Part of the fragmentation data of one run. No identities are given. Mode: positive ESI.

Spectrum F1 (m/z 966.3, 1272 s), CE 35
322.0|62, 332.3|28, 333.3|24
339.1|51, 375.1|62, 376.3|22
501.5|17, 538.4|68, 559.1|60
579.7|12, 592.3|29, 619.6|7
642.1|18, 736.2|42, 749.9|21
751.4|25, 752.1|73, 753.2|23
761.6|28, 790.3|18, 817.6|71
833.8|32, 849.4|43, 853.0|44
862.8|100, 880.7|15, 916.3|38
930.3|25, 947.1|30

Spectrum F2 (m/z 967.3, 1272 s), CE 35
320.5|4, 340.2|12, 373.4|16
376.2|11, 464.9|6, 466.0|15
473.5|30, 538.2|12, 569.6|16
592.5|9, 605.6|11, 649.9|4
690.2|21, 721.1|54, 740.4|14
749.2|12, 753.6|7, 785.5|26
786.5|9, 787.5|36, 803.4|12
833.5|19, 835.1|41, 878.6|6
880.8|6, 892.9|100, 917.3|48
918.9|52, 935.4|4

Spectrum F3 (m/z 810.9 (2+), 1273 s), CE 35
666.1|12, 680.1|51, 722.7|13
728.4|3, 736.6|100, 737.5|8
788.1|19, 792.9|4, 793.8|7
994.4|6, 1065.5|7, 1066.6|3
1164.5|19, 1165.5|10, 1221.6|7
1222.6|4

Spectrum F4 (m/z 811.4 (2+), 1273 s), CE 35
308.2|3, 666.2|10, 667.0|3
680.2|49, 681.0|12, 722.7|9
723.3|5, 727.9|5, 728.7|3
736.7|100, 737.6|21, 788.3|22
789.1|5, 793.3|6, 794.0|7
802.2|3, 994.5|3, 1065.5|5
1066.4|5, 1164.5|14, 1165.6|11
1166.6|3, 1221.6|7, 1222.6|5

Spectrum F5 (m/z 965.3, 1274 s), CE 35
295.3|11, 318.4|13, 330.0|25
332.0|12, 339.2|27, 341.0|3
375.5|100, 421.2|7, 422.2|27
440.1|5, 465.6|58, 523.1|6
626.2|16, 627.1|6, 640.4|13
646.6|13, 738.8|20, 783.6|6
803.3|24, 846.0|64, 871.4|29
878.3|30, 889.3|13, 893.7|13
900.7|41, 921.4|37, 947.1|27
948.8|8

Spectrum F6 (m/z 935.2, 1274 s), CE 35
309.2|30, 333.1|46, 345.3|7
352.2|14, 355.8|13, 375.5|22
381.8|9, 417.2|83, 429.2|29
445.3|16, 465.2|79, 492.5|35
579.0|16, 583.4|27, 597.1|10
613.7|28, 627.4|15, 641.4|27
689.6|24, 772.4|14, 780.5|17
889.2|8, 890.1|11, 898.9|100
901.7|8, 902.4|70, 916.1|76
916.8|17, 923.8|24

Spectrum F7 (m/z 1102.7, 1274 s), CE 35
339.3|8, 391.3|4, 485.3|22
486.3|19, 487.2|7, 504.2|5
514.7|6, 536.1|6, 598.8|5
599.6|4, 607.4|8, 608.3|5
632.3|4, 647.3|31, 648.4|24
665.3|100, 666.3|78, 835.4|3
860.4|6, 874.5|4, 891.4|8
892.5|16, 893.4|4, 970.3|6
971.5|9, 988.4|4, 989.4|3
1043.4|14, 1044.5|23, 1074.1|4
1083.8|16, 1084.7|41

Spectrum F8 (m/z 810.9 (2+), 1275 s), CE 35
308.2|6, 421.3|3, 456.3|4
538.3|5, 666.1|19, 667.0|5
671.4|4, 680.2|97, 722.7|27
727.4|6, 728.2|11, 736.4|100
737.0|82, 788.1|31, 789.1|5
793.3|18, 794.3|6, 801.7|4
994.3|7, 995.6|3, 1065.5|14
1066.5|9, 1164.6|32, 1165.6|11
1166.6|5, 1221.6|13, 1222.5|6

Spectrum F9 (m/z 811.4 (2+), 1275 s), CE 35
308.2|3, 666.1|13, 666.9|3
679.8|22, 680.5|35, 722.8|15
736.6|100, 737.5|22, 788.2|18
789.0|6, 793.2|8, 794.0|5
801.8|7, 994.5|3, 1065.5|5
1066.5|6, 1164.6|13, 1165.6|11
1166.7|5, 1221.6|6, 1222.6|6

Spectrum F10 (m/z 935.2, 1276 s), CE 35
283.2|4, 309.2|100, 329.0|7
333.3|60, 345.1|10, 375.3|26
447.8|13, 464.9|48, 601.2|8
603.0|11, 627.2|15, 633.3|10
709.3|10, 714.6|7, 730.0|13
753.1|18, 766.1|13, 801.2|23
812.2|10, 814.5|22, 820.3|8
898.6|30, 916.3|26, 917.6|12
918.2|5

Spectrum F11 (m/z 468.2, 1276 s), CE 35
253.1|8, 289.0|100, 449.9|5
450.7|30

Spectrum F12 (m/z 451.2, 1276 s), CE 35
157.9|26, 164.9|18, 223.3|75
271.4|18, 275.0|13, 279.1|54
286.2|24, 289.3|100, 297.4|30
298.2|12, 332.2|11, 335.2|29
358.3|12, 370.3|39, 371.5|49
376.4|33, 389.4|13, 391.3|16
408.5|29, 422.3|16, 428.4|41
433.3|83, 437.1|39, 440.8|20

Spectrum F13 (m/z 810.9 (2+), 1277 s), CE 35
666.1|11, 679.9|33, 680.5|19
722.6|11, 727.6|4, 736.6|100
737.4|13, 787.8|13, 788.6|10
793.1|7, 793.9|3, 1065.5|7
1066.5|3, 1164.5|18, 1165.5|10
1221.6|7, 1222.6|4

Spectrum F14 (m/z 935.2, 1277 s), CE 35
291.3|39, 303.5|53, 308.9|10
309.5|28, 314.1|17, 318.2|27
331.3|21, 332.3|11, 333.0|70
357.2|18, 375.2|53, 399.3|96
465.2|100, 568.5|11, 575.0|26
600.7|98, 626.9|20, 680.6|38
704.8|14, 741.0|33, 773.2|14
814.6|12, 825.0|17, 863.8|21
874.4|54, 909.3|27, 910.1|50
920.7|39, 922.9|43

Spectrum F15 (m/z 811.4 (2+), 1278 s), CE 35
308.3|4, 538.4|4, 555.2|3
665.8|8, 666.5|16, 680.1|83
681.0|20, 722.7|20, 723.5|5
727.4|3, 728.4|12, 736.3|69
736.9|100, 737.5|37, 788.2|31
789.0|8, 793.1|12, 793.8|9
794.4|5, 801.7|11, 802.5|4
994.4|6, 995.5|3, 1065.5|10
1066.6|7, 1164.6|18, 1165.6|23
1166.6|7, 1221.5|9, 1222.5|10
1223.6|3

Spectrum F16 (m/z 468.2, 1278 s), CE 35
235.0|4, 253.1|14, 289.1|100
449.6|4, 450.7|29

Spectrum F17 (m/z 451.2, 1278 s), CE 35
153.4|10, 164.3|12, 195.2|15
197.2|26, 205.2|35, 231.9|28
233.3|32, 237.4|14, 271.3|66
273.2|26, 281.3|17, 283.2|11
289.3|55, 295.3|9, 296.1|20
297.1|39, 307.1|8, 317.2|15
322.4|19, 331.2|15, 332.1|25
342.3|33, 355.2|14, 362.1|27
372.8|14, 381.2|28, 384.2|17
391.4|20, 398.4|12, 415.2|13
423.5|97, 428.4|46, 433.1|100
433.9|16, 442.0|42, 443.1|46

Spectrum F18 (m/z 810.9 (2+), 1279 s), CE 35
308.3|3, 665.8|8, 666.5|5
680.1|56, 680.9|5, 722.4|6
723.1|8, 727.5|4, 736.6|100
737.4|13, 788.1|21, 789.0|4
792.8|3, 793.5|9, 801.6|6
994.4|3, 1065.5|9, 1066.6|4
1164.6|20, 1165.6|9, 1221.6|7
1222.6|6

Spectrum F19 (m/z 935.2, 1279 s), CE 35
309.3|5, 332.9|71, 352.2|20
371.2|37, 374.8|10, 409.4|7
470.2|7, 490.8|18, 495.2|23
593.3|77, 627.2|90, 644.3|23
765.6|56, 811.3|25, 823.3|31
854.6|76, 885.7|100, 889.7|16
902.5|9, 916.2|27, 917.5|56
918.5|26

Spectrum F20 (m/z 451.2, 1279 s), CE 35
155.9|25, 167.4|19, 202.1|14
203.2|15, 215.2|16, 223.1|30
251.2|28, 263.4|8, 286.4|27
289.1|88, 291.0|19, 292.3|46
293.4|36, 294.3|29, 296.2|15
301.4|22, 317.3|24, 320.2|27
329.8|37, 331.2|27, 335.3|34
337.3|10, 345.2|26, 349.1|16
351.0|19, 352.5|27, 355.6|44
371.1|22, 376.0|32, 398.1|16
405.2|23, 407.0|23, 415.4|100
433.2|100, 434.3|15, 442.8|36

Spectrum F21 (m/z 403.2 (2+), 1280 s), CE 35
168.2|4, 196.1|4, 214.1|7
296.7|15, 332.4|3, 394.3|100
447.3|5, 592.3|38, 650.3|5
668.5|3

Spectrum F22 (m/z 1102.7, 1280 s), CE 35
339.2|6, 357.4|3, 485.3|17
486.3|14, 487.3|5, 504.3|3
505.3|4, 607.3|7, 608.3|8
647.3|18, 648.3|21, 665.2|63
666.2|100, 835.4|3, 891.7|5
892.6|12, 893.5|8, 971.6|7
988.8|4, 989.6|4, 1043.5|6
1044.5|21, 1074.6|5, 1083.6|5
1084.6|34

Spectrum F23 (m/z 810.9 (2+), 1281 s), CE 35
308.2|3, 456.3|3, 665.8|10
666.6|11, 680.1|67, 681.1|6
722.6|15, 723.6|3, 727.6|3
728.4|3, 736.4|100, 737.0|72
788.2|26, 789.0|4, 792.8|4
793.5|10, 801.7|6, 994.6|5
1065.5|11, 1066.6|5, 1164.6|24
1165.6|15, 1221.6|11, 1222.7|6

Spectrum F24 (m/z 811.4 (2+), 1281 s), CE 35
308.3|3, 666.2|11, 667.0|5
680.0|22, 680.6|34, 681.5|4
722.7|12, 723.5|4, 727.8|3
736.8|100, 737.6|25, 788.3|16
789.0|4, 793.6|10, 801.8|5
995.5|5, 1065.7|5, 1066.5|5
1164.6|11, 1165.6|17, 1166.6|7
1221.6|4, 1222.6|7

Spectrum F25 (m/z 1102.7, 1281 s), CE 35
339.2|8, 357.4|3, 485.3|18
486.3|13, 487.4|7, 505.4|5
514.3|5, 536.3|4, 607.5|9
608.4|8, 647.5|27, 648.4|26
665.3|72, 666.4|100, 834.5|3
874.4|4, 891.5|6, 892.5|13
893.4|6, 971.6|7, 989.1|5
1043.5|5, 1044.5|22, 1074.6|4
1083.6|5, 1084.6|49

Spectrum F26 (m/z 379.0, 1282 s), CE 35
310.1|38, 311.0|100

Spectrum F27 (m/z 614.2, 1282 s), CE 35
212.2|4, 338.4|8, 339.3|4
369.4|9, 398.5|10, 399.3|16
400.2|9, 401.3|10, 403.2|4
416.2|8, 432.5|25, 433.2|5
434.3|50, 440.3|6, 450.4|44
451.3|84, 452.3|100, 518.0|6
522.5|4, 539.8|4, 540.5|8
547.9|8, 549.2|5, 556.7|7
558.9|8, 560.0|6, 567.3|14
577.9|5, 581.3|10, 588.7|5
591.2|10, 595.6|28, 596.5|92
597.4|4, 602.6|10, 604.8|7

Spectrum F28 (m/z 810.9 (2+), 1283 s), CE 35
308.3|4, 439.1|3, 456.3|3
665.9|16, 666.6|9, 680.1|88
680.9|10, 682.0|5, 722.6|20
723.3|7, 727.6|8, 736.3|100
737.1|80, 788.1|36, 793.3|9
801.8|9, 994.4|8, 995.6|3
1065.5|9, 1066.4|6, 1164.5|29
1165.5|20, 1166.6|7, 1221.5|11
1222.6|10

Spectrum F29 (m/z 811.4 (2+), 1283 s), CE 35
456.3|4, 666.3|14, 667.1|5
680.2|54, 681.0|15, 722.8|16
723.6|4, 728.0|7, 736.4|37
737.0|100, 738.0|5, 787.7|4
788.5|24, 793.5|7, 794.1|6
801.8|6, 802.7|5, 995.5|3
1065.6|6, 1066.6|9, 1164.6|14
1165.6|19, 1166.7|6, 1222.5|8

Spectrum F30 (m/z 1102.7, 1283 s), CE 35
339.2|9, 357.2|4, 372.2|3
391.2|7, 485.3|27, 486.3|22
487.4|7, 504.3|6, 536.3|4
598.5|4, 607.4|14, 608.4|9
647.4|36, 648.4|19, 664.6|5
665.2|100, 666.3|76, 731.3|4
745.4|6, 746.3|4, 834.4|7
859.5|5, 891.5|8, 892.4|14
893.5|6, 970.3|4, 971.6|8
988.5|4, 989.5|4, 1043.4|12
1044.5|20, 1073.7|3, 1074.6|4
1083.5|17, 1084.6|41

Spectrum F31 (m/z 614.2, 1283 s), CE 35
308.1|6, 339.2|6, 370.4|5
398.4|7, 399.2|8, 400.3|11
401.1|8, 415.5|8, 433.7|18
434.4|38, 448.3|13, 450.3|46
451.3|94, 452.3|100, 453.4|8
457.0|7, 518.4|6, 524.7|9
525.4|8, 532.0|6, 533.5|7
540.0|10, 548.8|16, 555.5|10
558.9|8, 564.5|8, 567.2|18
573.8|7, 581.3|16, 582.2|12
591.7|8, 595.5|19, 596.3|49
597.2|18, 604.5|18, 605.2|12

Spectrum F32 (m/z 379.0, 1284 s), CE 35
310.0|30, 311.0|100

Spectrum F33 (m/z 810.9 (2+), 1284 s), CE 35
666.1|15, 680.1|51, 681.0|4
722.7|14, 728.2|4, 736.6|100
737.4|10, 788.0|11, 788.6|9
793.3|9, 794.0|4, 994.5|4
1065.5|8, 1066.5|4, 1164.6|16
1165.6|9, 1221.5|7, 1222.6|5

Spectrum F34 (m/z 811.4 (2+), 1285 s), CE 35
666.2|15, 667.1|4, 680.0|25
680.7|32, 722.7|13, 723.5|4
727.7|4, 736.7|100, 737.5|20
788.2|16, 789.0|8, 793.7|8
802.1|7, 994.5|4, 1065.5|5
1066.5|5, 1164.5|12, 1165.5|16
1166.6|4, 1221.6|5, 1222.6|7

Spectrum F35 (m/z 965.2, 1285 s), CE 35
332.3|9, 333.3|24, 339.1|100
375.1|34, 464.9|14, 475.1|14
613.4|21, 619.3|17, 627.1|12
632.7|14, 665.1|35, 681.2|4
698.3|12, 731.3|16, 733.3|27
766.3|22, 783.7|17, 787.4|8
789.1|11, 803.1|17, 833.3|14
835.8|25, 861.4|13, 888.3|5
889.2|70, 899.6|9, 936.3|21
942.2|16, 946.0|12, 947.2|19

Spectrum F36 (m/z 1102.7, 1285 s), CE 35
339.1|9, 340.3|4, 485.4|25
486.3|22, 487.4|5, 504.4|5
515.3|4, 536.4|3, 599.1|3
607.4|9, 608.3|11, 647.3|25
648.4|23, 665.3|100, 666.3|95
745.4|6, 746.4|8, 835.5|5
860.4|4, 874.6|4, 891.6|7
892.5|14, 893.4|9, 970.8|4
971.6|8, 989.0|5, 989.7|3
1043.9|11, 1044.5|20, 1074.6|4
1083.9|18, 1084.7|44

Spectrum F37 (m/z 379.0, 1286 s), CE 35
310.0|31, 311.0|100

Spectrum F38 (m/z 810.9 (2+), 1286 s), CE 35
665.9|5, 666.5|7, 679.9|28
680.5|23, 722.7|13, 727.9|4
736.6|100, 737.4|8, 788.0|13
788.7|7, 793.4|11, 994.5|4
1065.5|8, 1066.5|4, 1164.5|17
1165.5|9, 1221.5|7, 1222.6|4

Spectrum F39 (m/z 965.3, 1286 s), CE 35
321.2|17, 331.1|15, 333.3|55
339.2|60, 342.1|7, 345.3|4
375.2|47, 429.2|8, 435.6|5
447.2|8, 465.2|100, 495.1|28
509.3|8, 518.4|4, 525.8|7
540.3|7, 590.6|12, 618.2|6
627.0|84, 671.3|7, 671.9|37
716.1|4, 753.3|18, 759.3|12
773.5|9, 789.4|21, 832.9|11
835.4|5, 868.5|15, 896.8|6
915.7|4, 924.7|5, 933.4|4
935.4|4, 943.6|10, 946.4|7

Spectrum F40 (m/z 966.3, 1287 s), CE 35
281.2|16, 322.5|14, 330.1|40
333.4|7, 339.2|49, 375.4|6
376.2|43, 427.2|16, 465.2|100
466.3|34, 476.2|15, 561.2|16
635.3|67, 640.0|10, 661.6|20
665.2|31, 693.3|9, 715.3|34
717.9|7, 722.8|16, 749.4|19
766.7|13, 767.7|31, 772.3|25
775.0|49, 783.5|10, 785.3|24
790.1|24, 804.3|13, 849.5|64
870.0|21, 938.2|15, 948.4|19

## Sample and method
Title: Comparison of leaf metabolites among spinach varieties 2
Accession: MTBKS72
